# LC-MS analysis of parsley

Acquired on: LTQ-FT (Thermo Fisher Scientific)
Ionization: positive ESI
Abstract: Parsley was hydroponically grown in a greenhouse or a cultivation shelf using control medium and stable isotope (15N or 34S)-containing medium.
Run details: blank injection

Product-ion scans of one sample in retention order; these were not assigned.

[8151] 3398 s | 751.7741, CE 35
620.6204 16
692.1148 14
699.6747 9
703.3547 15
708.4271 50
709.3029 9
729.1733 100
734.1150 26
743.7016 21
745.9528 45

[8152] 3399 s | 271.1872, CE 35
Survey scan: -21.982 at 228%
95.0704 5
135.0297 6
147.0744 6
176.9454 5
227.0708 6
229.0818 6
229.9761 10
235.2489 4
253.1426 100
257.1954 4

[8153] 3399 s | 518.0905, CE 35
410.6743 14
422.3986 15
443.5370 17
474.3089 22
480.1407 17
487.0374 37
488.0318 12
492.8298 15
499.8723 100
500.8182 27

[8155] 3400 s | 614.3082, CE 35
221.1997 20
415.1752 21
444.7950 100
486.4570 24
544.5082 18
567.7512 53
587.2819 16
596.2133 21
597.2570 21
604.6066 29

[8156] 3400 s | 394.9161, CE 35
281.0879 6
306.8796 7
335.2236 11
347.9774 6
349.4279 6
350.2776 5
353.4182 6
354.0379 9
376.3314 34
377.3936 100

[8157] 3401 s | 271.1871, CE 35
121.0296 4
147.0315 5
165.0135 9
171.1458 3
225.1023 6
229.0043 8
230.0248 7
234.8792 4
243.2749 4
253.1449 100

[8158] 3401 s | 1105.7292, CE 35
912.7434 48
1031.8171 24
1058.9272 12
1063.5095 25
1067.0573 16
1077.7269 46
1088.0920 100

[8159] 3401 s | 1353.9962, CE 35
1298.4742 42
1334.2520 62
1335.7140 100
1336.7278 16

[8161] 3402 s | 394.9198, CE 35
206.1130 7
280.6896 9
306.1799 10
313.3636 8
336.2357 8
348.1638 16
349.1778 10
367.0149 11
377.2697 100
385.2575 22

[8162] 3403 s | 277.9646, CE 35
189.2083 9
205.0945 9
231.1308 25
232.1756 10
233.8313 5
235.2251 72
236.7457 100
250.0244 6
259.2379 18
260.1800 14

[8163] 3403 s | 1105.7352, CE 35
564.6625 25
1028.1211 100
1033.9012 36
1087.6281 64
1088.6252 54

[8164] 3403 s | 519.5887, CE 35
364.9714 25
425.1963 26
469.1633 26
473.4105 61
475.9783 40
484.2948 40
501.1470 100
501.9483 42
504.3399 37
510.5182 86
